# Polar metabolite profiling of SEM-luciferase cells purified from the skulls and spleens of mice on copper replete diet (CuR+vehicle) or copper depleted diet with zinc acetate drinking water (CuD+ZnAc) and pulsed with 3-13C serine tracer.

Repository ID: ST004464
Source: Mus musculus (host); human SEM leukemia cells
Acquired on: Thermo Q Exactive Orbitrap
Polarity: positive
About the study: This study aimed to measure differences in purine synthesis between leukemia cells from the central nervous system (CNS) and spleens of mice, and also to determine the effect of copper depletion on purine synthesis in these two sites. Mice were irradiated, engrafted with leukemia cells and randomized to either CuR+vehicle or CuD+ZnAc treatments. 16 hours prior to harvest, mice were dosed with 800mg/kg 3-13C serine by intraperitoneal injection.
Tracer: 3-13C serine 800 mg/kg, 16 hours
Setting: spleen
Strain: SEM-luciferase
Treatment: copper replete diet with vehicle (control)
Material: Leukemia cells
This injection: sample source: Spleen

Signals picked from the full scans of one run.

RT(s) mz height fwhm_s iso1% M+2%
145 128.106 2.0e5 14 - -
145 103.131 2.0e5 16 - -
145 336.297 1.9e5 8 - -
146 174.148 4.2e5 17 - -
146 274.266 3.9e5 26 - -
146 366.056 3.1e5 14 - -
146 313.131 2.5e5 121 - -
146 145.169 1.9e5 20 - -
146 337.315 1.9e5 38 - -
146 87.063 1.8e5 14 - -
146 87.511 1.7e5 10 - -
146 269.203 1.7e5 12 - -
147 475.045 7.9e5 15 20 -
147 246.237 5.6e5 20 - -
147 142.122 4.4e5 38 - -
147 284.924 3.7e5 30 - -
147 241.179 2.3e5 12 - -
147 152.106 2.3e5 17 - -
147 156.101 2.1e5 25 - -
147 124.075 2.1e5 16 - -
147 152.047 1.9e5 9 - -
147 730.540 1.9e5 29 - -
149 304.200 5.3e5 23 - -
149 149.070 3.5e5 16 - -
149 233.181 2.7e5 16 - -
149 144.138 2.2e5 20 - -
150 170.117 7.1e5 31 - -
150 234.072 2.1e5 16 - -
150 173.132 1.8e5 23 - -
151 188.127 3.2e5 33 - -
151 176.139 3.0e5 32 - -
152 514.898 3.3e5 24 - -
152 169.096 2.2e5 14 - -
152 157.133 1.7e5 14 - -
153 168.122 8.7e5 14 - -
153 261.181 5.7e5 23 - -
153 89.059 3.4e5 22 - -
153 218.208 3.3e5 15 - -
153 172.096 3.0e5 12 - -
153 429.264 2.7e5 25 - -
153 461.180 2.1e5 62 - -
153 150.127 1.9e5 17 - -
153 163.147 1.9e5 16 - -
153 250.982 1.5e5 15 - -
154 130.086 9.1e5 15 - -
154 196.153 5.3e5 13 - -
154 173.078 2.4e5 9 - -
154 798.599 1.6e5 8 - -
155 219.092 2.8e5 20 - -
155 413.371 2.4e5 33 - -
155 104.107 2.3e5 31 - -
155 230.135 1.9e5 10 - -
155 256.148 1.8e5 30 - -
155 182.092 1.8e5 12 - -
157 97.076 8.1e5 5 - -
157 122.071 7.8e5 9 - -
157 87.091 6.6e5 5 - -
157 298.085 4.5e5 23 - -
157 165.113 4.4e5 20 - -
157 168.112 3.9e5 18 - -
157 155.092 3.7e5 18 - -
157 127.086 3.4e5 18 - -
157 167.092 3.1e5 17 - -
157 570.423 3.0e5 84 - -
157 126.066 2.8e5 22 - -
157 395.377 2.2e5 16 - -
157 731.573 1.6e5 7 - -
158 504.857 5.1e5 14 - -
158 100.075 4.2e5 20 - -
158 208.152 3.7e5 22 - -
158 700.494 2.3e5 18 - -
158 298.174 2.2e5 12 - -
158 159.157 2.0e5 13 - -
158 180.174 2.0e5 9 - -
158 457.295 1.8e5 10 - -
158 386.958 1.7e5 9 - -
158 839.604 1.7e5 13 - -
160 193.001 2.3e5 41 - -
160 426.347 2.0e5 23 - -
160 719.544 1.6e5 7 - -
161 137.082 8.6e5 5 - -
161 154.097 8.5e5 6 - -
161 193.108 5.8e5 17 - -
161 179.092 5.7e5 18 - -
161 175.097 4.5e5 18 - -
161 202.107 3.7e5 10 - -
161 117.065 3.7e5 18 - -
161 123.066 3.4e5 18 - -
161 145.097 3.3e5 15 - -
161 148.086 3.2e5 22 - -
161 665.430 2.9e5 63 - -
161 207.122 2.7e5 22 - -
161 247.160 1.5e5 9 - -
162 163.097 5.4e5 21 - -
162 125.082 2.7e5 22 - -
162 290.259 2.3e5 44 - -
162 222.028 2.3e5 8 - -
162 537.158 1.8e5 10 - -
162 411.355 1.7e5 11 - -
164 155.081 3.6e5 18 - -
